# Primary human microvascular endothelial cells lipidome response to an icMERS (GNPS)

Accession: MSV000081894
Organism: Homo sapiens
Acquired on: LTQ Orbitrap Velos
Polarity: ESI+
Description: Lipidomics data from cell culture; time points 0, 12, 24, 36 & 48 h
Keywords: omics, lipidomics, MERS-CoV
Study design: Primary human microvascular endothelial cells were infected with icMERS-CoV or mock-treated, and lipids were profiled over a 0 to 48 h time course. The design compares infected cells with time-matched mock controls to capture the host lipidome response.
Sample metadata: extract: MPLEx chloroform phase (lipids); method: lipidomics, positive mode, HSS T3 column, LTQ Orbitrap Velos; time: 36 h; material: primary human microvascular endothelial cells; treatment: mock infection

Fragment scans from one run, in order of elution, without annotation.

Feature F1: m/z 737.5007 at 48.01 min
m=184.128 i=92 | m=227.169 i=828 | m=228.209 i=122 | m=255.264 i=999 | m=256.223 i=201 | m=552.565 i=182 | m=596.608 i=118 | m=661.514 i=52 | m=719.748 i=73 | m=720.640 i=30.

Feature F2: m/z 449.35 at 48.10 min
m=85.091 i=313 | m=86.106 i=151 | m=99.079 i=283 | m=100.103 i=122 | m=109.100 i=42 | m=141.101 i=865 | m=142.145 i=703 | m=143.127 i=152 | m=148.966 i=105 | m=149.997 i=135 | m=151.046 i=77 | m=165.094 i=37 | m=289.220 i=353 | m=290.194 i=922 | m=291.123 i=999 | m=307.184 i=74 | m=308.221 i=220 | m=309.272 i=308 | m=393.343 i=36 | m=413.499 i=52 | m=431.403 i=511.

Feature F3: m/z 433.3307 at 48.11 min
m=85.097 i=440 | m=127.095 i=698 | m=141.115 i=694 | m=149.001 i=332 | m=167.033 i=44 | m=275.092 i=999 | m=289.129 i=745 | m=293.132 i=294 | m=307.154 i=289 | m=377.253 i=48 | m=397.356 i=34 | m=415.371 i=261 | m=416.389 i=36.

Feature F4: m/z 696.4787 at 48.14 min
m=640.440 i=157 | m=648.486 i=282 | m=679.470 i=999.

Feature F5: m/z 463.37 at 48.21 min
m=86.099 i=181 | m=99.039 i=527 | m=100.120 i=242 | m=141.103 i=651 | m=142.137 i=542 | m=155.106 i=440 | m=156.142 i=441 | m=289.109 i=296 | m=290.145 i=744 | m=291.130 i=771 | m=295.046 i=207 | m=303.224 i=285 | m=304.210 i=494 | m=305.155 i=735 | m=308.140 i=256 | m=309.249 i=302 | m=322.218 i=200 | m=323.234 i=311 | m=333.219 i=155 | m=351.222 i=452 | m=445.423 i=999 | m=446.222 i=181.

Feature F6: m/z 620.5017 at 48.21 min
m=104.107 i=999 | m=125.000 i=44 | m=184.074 i=257 | m=620.502 i=553.

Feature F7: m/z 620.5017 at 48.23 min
m=184.091 i=175 | m=240.196 i=56 | m=366.410 i=47 | m=441.039 i=52 | m=489.803 i=67 | m=532.566 i=54 | m=533.467 i=47 | m=543.504 i=76 | m=546.542 i=77 | m=560.598 i=88 | m=561.413 i=71 | m=563.315 i=120 | m=564.361 i=461 | m=565.332 i=101 | m=567.196 i=46 | m=573.753 i=45 | m=574.784 i=57 | m=575.671 i=105 | m=584.514 i=108 | m=590.520 i=55 | m=602.488 i=999 | m=603.478 i=325.

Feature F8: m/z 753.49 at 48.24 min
m=95.085 i=38 | m=146.982 i=999 | m=184.074 i=717 | m=185.077 i=69 | m=227.201 i=47 | m=243.896 i=32 | m=420.718 i=32 | m=439.218 i=40 | m=440.224 i=42 | m=547.475 i=152 | m=548.476 i=257 | m=556.642 i=30 | m=569.453 i=262 | m=570.458 i=354 | m=679.452 i=34 | m=694.435 i=43.

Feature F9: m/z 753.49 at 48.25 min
m=184.089 i=43 | m=569.492 i=145 | m=570.457 i=147 | m=693.491 i=665 | m=694.495 i=999 | m=695.546 i=49 | m=735.643 i=62 | m=736.553 i=42.

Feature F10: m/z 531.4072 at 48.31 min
m=111.098 i=96 | m=167.153 i=37 | m=273.203 i=403 | m=291.174 i=297 | m=345.205 i=999 | m=512.879 i=46 | m=513.493 i=401.

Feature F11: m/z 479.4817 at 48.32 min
m=109.097 i=698 | m=111.090 i=523 | m=123.103 i=755 | m=125.083 i=591 | m=137.141 i=486 | m=139.150 i=384 | m=151.147 i=999 | m=153.159 i=207 | m=165.165 i=535 | m=179.173 i=431 | m=191.224 i=278 | m=193.181 i=816 | m=207.168 i=225 | m=221.249 i=124 | m=275.240 i=173 | m=277.271 i=120 | m=319.356 i=155 | m=417.465 i=152 | m=423.402 i=163 | m=435.429 i=172 | m=443.469 i=767 | m=461.479 i=984.

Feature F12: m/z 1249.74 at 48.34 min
m=730.325 i=44 | m=884.743 i=999 | m=885.734 i=255 | m=1046.807 i=693 | m=1047.776 i=188.

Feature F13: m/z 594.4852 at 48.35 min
m=104.107 i=999 | m=125.000 i=49 | m=184.074 i=266 | m=594.486 i=441.

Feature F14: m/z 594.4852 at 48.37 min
m=184.169 i=183 | m=255.265 i=43 | m=267.274 i=43 | m=269.174 i=88 | m=295.220 i=62 | m=492.669 i=63 | m=517.415 i=104 | m=531.547 i=65 | m=533.828 i=51 | m=534.600 i=84 | m=535.492 i=141 | m=536.462 i=112 | m=537.524 i=116 | m=538.401 i=608 | m=541.196 i=69 | m=548.574 i=46 | m=549.524 i=236 | m=559.514 i=101 | m=576.462 i=588 | m=577.512 i=999 | m=585.429 i=184 | m=586.031 i=109.

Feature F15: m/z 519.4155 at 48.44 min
m=123.065 i=51 | m=149.158 i=71 | m=151.144 i=65 | m=193.061 i=43 | m=262.108 i=47 | m=349.668 i=38 | m=363.383 i=74 | m=406.370 i=30 | m=407.410 i=40 | m=446.088 i=34 | m=463.488 i=137 | m=476.549 i=39 | m=483.336 i=64 | m=484.353 i=56 | m=500.534 i=63 | m=501.480 i=999 | m=502.427 i=60.

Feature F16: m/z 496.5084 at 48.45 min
m=283.125 i=44 | m=436.498 i=33 | m=438.383 i=40 | m=440.262 i=82 | m=461.497 i=37 | m=478.437 i=230 | m=479.460 i=999.

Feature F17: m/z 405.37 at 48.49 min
m=247.303 i=44 | m=293.228 i=999 | m=294.238 i=71 | m=387.445 i=220.

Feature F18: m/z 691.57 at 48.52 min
m=184.073 i=999 | m=185.077 i=267 | m=186.078 i=111.

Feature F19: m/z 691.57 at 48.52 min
m=184.041 i=999 | m=185.054 i=278 | m=186.060 i=141 | m=673.612 i=191.

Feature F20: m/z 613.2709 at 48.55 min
m=239.251 i=443 | m=340.017 i=232 | m=594.731 i=55 | m=596.201 i=999.

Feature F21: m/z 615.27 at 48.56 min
m=240.218 i=73 | m=241.303 i=133 | m=341.104 i=51 | m=342.072 i=135 | m=598.136 i=999.

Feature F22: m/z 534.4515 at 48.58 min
m=97.064 i=93 | m=99.005 i=72 | m=104.117 i=78 | m=105.000 i=138 | m=106.996 i=217 | m=123.117 i=119 | m=164.957 i=78 | m=217.953 i=73 | m=227.201 i=120 | m=313.010 i=83 | m=372.807 i=88 | m=391.748 i=81 | m=395.834 i=86 | m=423.172 i=152 | m=479.235 i=999.

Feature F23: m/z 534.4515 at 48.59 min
m=227.239 i=76 | m=228.200 i=103 | m=276.282 i=67 | m=293.258 i=60 | m=309.344 i=83 | m=347.319 i=96 | m=348.258 i=116 | m=423.182 i=70 | m=434.473 i=49 | m=447.461 i=164 | m=460.369 i=62 | m=461.433 i=55 | m=474.674 i=55 | m=476.465 i=91 | m=478.359 i=50 | m=479.355 i=516 | m=488.568 i=61 | m=498.553 i=78 | m=499.523 i=102 | m=516.460 i=999 | m=517.463 i=616 | m=525.555 i=47.

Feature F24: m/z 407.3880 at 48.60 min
m=95.085 i=599 | m=97.101 i=315 | m=109.101 i=999 | m=111.117 i=337 | m=113.060 i=815 | m=123.081 i=296 | m=123.117 i=941 | m=127.075 i=288 | m=137.096 i=337 | m=137.133 i=787 | m=141.091 i=303 | m=151.112 i=246 | m=151.148 i=691 | m=155.107 i=483 | m=165.127 i=284 | m=165.164 i=366 | m=169.122 i=238 | m=179.143 i=277 | m=179.180 i=263 | m=197.154 i=245 | m=294.248 i=372 | m=389.378 i=352.

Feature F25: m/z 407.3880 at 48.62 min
m=123.106 i=107 | m=137.130 i=102 | m=151.153 i=94 | m=169.121 i=103 | m=179.202 i=102 | m=183.132 i=107 | m=193.199 i=95 | m=197.171 i=118 | m=207.187 i=86 | m=211.154 i=141 | m=225.194 i=166 | m=239.230 i=191 | m=253.212 i=198 | m=267.228 i=291 | m=281.269 i=263 | m=295.217 i=273 | m=309.295 i=221 | m=323.343 i=286 | m=337.360 i=194 | m=351.354 i=168 | m=371.444 i=119 | m=389.396 i=999.

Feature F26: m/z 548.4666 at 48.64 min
m=123.056 i=39 | m=199.151 i=36 | m=227.230 i=56 | m=237.281 i=46 | m=264.234 i=107 | m=265.225 i=53 | m=270.318 i=39 | m=282.327 i=41 | m=377.384 i=99 | m=415.373 i=64 | m=418.323 i=38 | m=457.536 i=50 | m=461.377 i=40 | m=490.533 i=41 | m=492.284 i=54 | m=493.402 i=399 | m=507.368 i=39 | m=512.582 i=100 | m=513.448 i=66 | m=529.943 i=35 | m=530.558 i=999 | m=531.490 i=340.

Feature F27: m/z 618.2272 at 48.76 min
m=151.157 i=55 | m=239.244 i=67 | m=265.285 i=55 | m=307.240 i=57 | m=308.276 i=55 | m=341.397 i=140 | m=477.388 i=59 | m=491.517 i=58 | m=504.216 i=131 | m=543.553 i=64 | m=557.880 i=175 | m=558.524 i=248 | m=559.467 i=299 | m=560.419 i=270 | m=561.242 i=118 | m=574.615 i=60 | m=581.729 i=101 | m=583.413 i=57 | m=587.088 i=96 | m=599.572 i=999 | m=600.528 i=987 | m=601.351 i=152.

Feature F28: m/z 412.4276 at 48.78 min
m=300.375 i=40 | m=301.146 i=131 | m=342.366 i=79 | m=352.378 i=63 | m=356.407 i=92 | m=377.374 i=199 | m=380.356 i=31 | m=394.398 i=999 | m=395.409 i=340.

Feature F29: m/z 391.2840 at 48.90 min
m=113.137 i=253 | m=148.987 i=999 | m=167.020 i=225 | m=261.044 i=137 | m=279.156 i=794 | m=373.321 i=59.

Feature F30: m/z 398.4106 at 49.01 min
m=118.086 i=31 | m=268.300 i=33 | m=296.330 i=43 | m=300.326 i=53 | m=326.378 i=73 | m=338.378 i=40 | m=352.393 i=66 | m=354.375 i=44 | m=368.389 i=137 | m=370.405 i=999 | m=380.389 i=567.

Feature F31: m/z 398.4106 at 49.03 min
m=199.146 i=72 | m=299.164 i=217 | m=310.334 i=32 | m=314.273 i=35 | m=327.101 i=32 | m=342.313 i=61 | m=353.378 i=32 | m=363.206 i=46 | m=370.443 i=856 | m=380.424 i=999 | m=381.458 i=212.

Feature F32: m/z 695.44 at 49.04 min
m=184.074 i=931 | m=185.077 i=298 | m=186.078 i=234 | m=221.154 i=218 | m=227.201 i=62 | m=228.204 i=61 | m=237.149 i=38 | m=255.232 i=57 | m=256.235 i=42 | m=347.177 i=49 | m=363.172 i=355 | m=419.234 i=273 | m=471.194 i=119 | m=509.243 i=66 | m=527.256 i=462 | m=535.296 i=95 | m=555.318 i=42 | m=583.319 i=928 | m=591.360 i=176 | m=639.381 i=999 | m=647.422 i=125 | m=695.442 i=365.

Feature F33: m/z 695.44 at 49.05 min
m=419.195 i=53 | m=475.322 i=70 | m=565.401 i=34 | m=583.310 i=152 | m=621.383 i=66 | m=639.392 i=999 | m=647.421 i=804 | m=677.424 i=79.

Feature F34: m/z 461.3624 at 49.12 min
m=113.146 i=98 | m=141.171 i=811 | m=149.104 i=172 | m=155.149 i=741 | m=167.040 i=32 | m=289.231 i=928 | m=303.155 i=999 | m=307.187 i=400 | m=321.252 i=316.

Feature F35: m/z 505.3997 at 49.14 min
m=109.126 i=43 | m=121.078 i=36 | m=151.064 i=54 | m=167.181 i=44 | m=265.323 i=36 | m=319.204 i=35 | m=321.367 i=35 | m=335.179 i=57 | m=357.418 i=39 | m=361.323 i=59 | m=377.881 i=43 | m=392.125 i=74 | m=433.521 i=36 | m=445.519 i=74 | m=447.482 i=95 | m=449.423 i=280 | m=450.268 i=60 | m=462.314 i=35 | m=486.503 i=40 | m=487.546 i=999 | m=488.473 i=131 | m=497.245 i=178.

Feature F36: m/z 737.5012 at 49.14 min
m=171.207 i=47 | m=184.146 i=141 | m=255.292 i=65 | m=311.351 i=113 | m=340.378 i=54 | m=421.325 i=39 | m=482.402 i=131 | m=483.458 i=198 | m=540.569 i=67 | m=551.596 i=100 | m=552.572 i=999 | m=596.524 i=52 | m=623.343 i=50 | m=625.536 i=69 | m=639.363 i=49 | m=661.595 i=115 | m=677.767 i=111 | m=678.581 i=544 | m=679.470 i=66 | m=692.516 i=42 | m=719.575 i=153 | m=720.608 i=167.

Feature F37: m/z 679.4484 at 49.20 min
m=340.357 i=30 | m=567.345 i=187 | m=605.409 i=39 | m=607.460 i=59 | m=623.425 i=999 | m=661.503 i=451.

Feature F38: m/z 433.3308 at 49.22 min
m=99.114 i=240 | m=121.099 i=32 | m=127.089 i=688 | m=141.176 i=935 | m=149.015 i=428 | m=167.146 i=37 | m=275.121 i=999 | m=289.108 i=894 | m=293.270 i=350 | m=307.255 i=293 | m=343.164 i=32 | m=345.221 i=65 | m=377.442 i=101 | m=415.442 i=332 | m=416.340 i=45.

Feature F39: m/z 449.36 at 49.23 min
m=85.108 i=377 | m=99.099 i=298 | m=100.103 i=164 | m=123.080 i=74 | m=141.116 i=925 | m=142.132 i=664 | m=143.113 i=203 | m=149.018 i=147 | m=149.987 i=96 | m=151.128 i=79 | m=165.160 i=68 | m=289.243 i=383 | m=290.177 i=999 | m=291.153 i=958 | m=307.199 i=92 | m=308.194 i=253 | m=309.164 i=348 | m=391.378 i=185 | m=407.448 i=81 | m=413.394 i=116 | m=431.453 i=901 | m=433.008 i=508.

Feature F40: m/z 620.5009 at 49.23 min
m=104.107 i=999 | m=125.000 i=45 | m=184.074 i=237 | m=620.502 i=530.

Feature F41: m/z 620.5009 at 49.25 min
m=184.120 i=101 | m=279.311 i=49 | m=285.185 i=37 | m=308.245 i=539 | m=309.092 i=41 | m=313.334 i=183 | m=419.420 i=67 | m=476.574 i=40 | m=490.536 i=43 | m=543.408 i=162 | m=560.661 i=94 | m=561.600 i=126 | m=562.445 i=76 | m=563.569 i=112 | m=564.373 i=171 | m=565.445 i=117 | m=575.557 i=69 | m=584.618 i=107 | m=585.457 i=57 | m=601.572 i=147 | m=602.575 i=999 | m=603.477 i=266.

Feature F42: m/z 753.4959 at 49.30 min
m=184.001 i=188 | m=393.415 i=32 | m=569.595 i=202 | m=570.553 i=180 | m=648.552 i=32 | m=649.471 i=68 | m=693.470 i=897 | m=694.494 i=999 | m=695.435 i=49 | m=705.579 i=35 | m=706.500 i=61 | m=707.498 i=303 | m=734.654 i=34 | m=735.658 i=80 | m=736.658 i=30.

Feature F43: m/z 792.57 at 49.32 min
m=184.073 i=83 | m=605.650 i=125 | m=606.659 i=173 | m=607.640 i=999.

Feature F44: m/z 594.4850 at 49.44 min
m=104.107 i=999 | m=125.000 i=89 | m=184.074 i=385 | m=594.486 i=152.

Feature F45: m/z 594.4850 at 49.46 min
m=184.154 i=104 | m=295.348 i=61 | m=339.910 i=87 | m=452.545 i=46 | m=459.704 i=54 | m=482.513 i=48 | m=531.449 i=43 | m=533.888 i=46 | m=534.831 i=92 | m=535.475 i=110 | m=536.542 i=142 | m=538.241 i=208 | m=541.512 i=90 | m=548.683 i=79 | m=549.600 i=476 | m=554.240 i=60 | m=558.588 i=63 | m=559.622 i=165 | m=575.832 i=84 | m=576.633 i=847 | m=577.636 i=999 | m=585.637 i=311.

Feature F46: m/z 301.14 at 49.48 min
m=97.087 i=135 | m=119.075 i=49 | m=123.154 i=58 | m=155.163 i=80 | m=159.061 i=32 | m=163.114 i=51 | m=173.154 i=62 | m=180.949 i=37 | m=183.219 i=31 | m=189.191 i=154 | m=205.158 i=49 | m=215.258 i=49 | m=240.193 i=395 | m=241.136 i=176 | m=245.048 i=191 | m=273.090 i=66 | m=282.319 i=151 | m=283.306 i=999 | m=284.250 i=75.

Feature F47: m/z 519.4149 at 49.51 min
m=123.128 i=58 | m=205.140 i=31 | m=221.153 i=50 | m=235.296 i=31 | m=249.190 i=31 | m=393.307 i=45 | m=432.659 i=39 | m=461.509 i=54 | m=463.478 i=142 | m=483.587 i=116 | m=501.478 i=999 | m=502.410 i=47.

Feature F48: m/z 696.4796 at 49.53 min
m=184.074 i=598 | m=221.152 i=183 | m=311.293 i=193 | m=363.172 i=209 | m=364.176 i=374 | m=365.182 i=171 | m=384.419 i=154 | m=420.238 i=202 | m=511.259 i=155 | m=512.263 i=275 | m=528.258 i=526 | m=529.262 i=911 | m=537.303 i=297 | m=567.323 i=237 | m=568.327 i=205 | m=584.325 i=355 | m=585.326 i=999 | m=593.369 i=195 | m=634.416 i=150 | m=641.388 i=559 | m=649.423 i=261 | m=660.643 i=141.

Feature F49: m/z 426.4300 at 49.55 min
m=114.091 i=77 | m=308.332 i=77 | m=324.363 i=85 | m=326.343 i=35 | m=340.357 i=40 | m=366.374 i=237 | m=378.410 i=103 | m=384.384 i=567 | m=396.420 i=999 | m=408.419 i=172 | m=426.431 i=433.

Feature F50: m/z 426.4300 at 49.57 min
m=366.399 i=497 | m=370.416 i=59 | m=380.389 i=88 | m=384.408 i=347 | m=391.279 i=114 | m=408.408 i=399 | m=409.350 i=999.

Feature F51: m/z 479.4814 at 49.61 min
m=109.120 i=549 | m=111.141 i=418 | m=123.109 i=530 | m=125.132 i=484 | m=127.170 i=100 | m=137.125 i=373 | m=139.156 i=261 | m=149.125 i=93 | m=151.164 i=762 | m=177.227 i=91 | m=179.203 i=312 | m=191.240 i=151 | m=193.154 i=576 | m=233.280 i=155 | m=277.332 i=83 | m=319.363 i=138 | m=359.324 i=83 | m=423.381 i=636 | m=443.496 i=628 | m=460.663 i=85 | m=461.504 i=999 | m=462.311 i=150.

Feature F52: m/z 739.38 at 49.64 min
m=97.911 i=59 | m=111.073 i=70 | m=155.010 i=215 | m=184.074 i=999 | m=185.079 i=68 | m=199.166 i=54 | m=211.038 i=141 | m=232.907 i=67 | m=345.749 i=77 | m=356.063 i=68 | m=461.723 i=63 | m=597.084 i=76 | m=598.500 i=89 | m=650.267 i=66 | m=652.461 i=80.

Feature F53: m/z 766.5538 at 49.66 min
m=184.044 i=145 | m=375.260 i=73 | m=579.630 i=69 | m=580.672 i=73 | m=581.568 i=388 | m=625.563 i=876 | m=647.637 i=125 | m=668.502 i=33 | m=679.481 i=999 | m=680.547 i=37 | m=707.577 i=125 | m=720.663 i=42 | m=748.633 i=154 | m=749.614 i=504.

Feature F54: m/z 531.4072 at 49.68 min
m=111.080 i=92 | m=167.143 i=41 | m=185.162 i=44 | m=273.170 i=407 | m=291.141 i=329 | m=345.190 i=999 | m=475.172 i=128 | m=513.398 i=614.

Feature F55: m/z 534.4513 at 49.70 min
m=123.133 i=39 | m=275.251 i=101 | m=279.267 i=55 | m=346.284 i=60 | m=347.295 i=85 | m=348.266 i=218 | m=447.418 i=56 | m=474.460 i=101 | m=475.510 i=50 | m=476.443 i=126 | m=477.453 i=41 | m=478.492 i=117 | m=479.262 i=736 | m=488.582 i=66 | m=490.834 i=69 | m=492.527 i=49 | m=498.449 i=47 | m=499.526 i=66 | m=506.553 i=85 | m=515.892 i=61 | m=516.521 i=999 | m=517.495 i=254.

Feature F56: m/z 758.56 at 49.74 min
m=183.990 i=999 | m=185.023 i=269 | m=186.110 i=102.

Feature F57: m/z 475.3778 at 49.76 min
m=83.114 i=122 | m=85.110 i=265 | m=99.110 i=407 | m=111.094 i=35 | m=113.118 i=184 | m=141.185 i=390 | m=149.028 i=146 | m=155.130 i=317 | m=167.065 i=97 | m=205.190 i=35 | m=289.077 i=323 | m=303.191 i=394 | m=307.188 i=742 | m=317.155 i=179 | m=321.237 i=461 | m=335.259 i=375 | m=363.257 i=78 | m=391.359 i=33 | m=417.461 i=86 | m=419.310 i=999 | m=457.411 i=461 | m=458.337 i=47.

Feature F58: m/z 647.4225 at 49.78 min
m=423.173 i=10 | m=479.235 i=41 | m=535.298 i=173 | m=591.361 i=246 | m=647.423 i=999.

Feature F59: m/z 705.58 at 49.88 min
m=184.074 i=999 | m=185.059 i=259 | m=186.046 i=98 | m=687.699 i=155.

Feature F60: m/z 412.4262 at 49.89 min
m=301.251 i=112 | m=352.340 i=46 | m=355.688 i=30 | m=367.343 i=37 | m=377.458 i=40 | m=384.469 i=59 | m=394.434 i=999 | m=395.402 i=162.
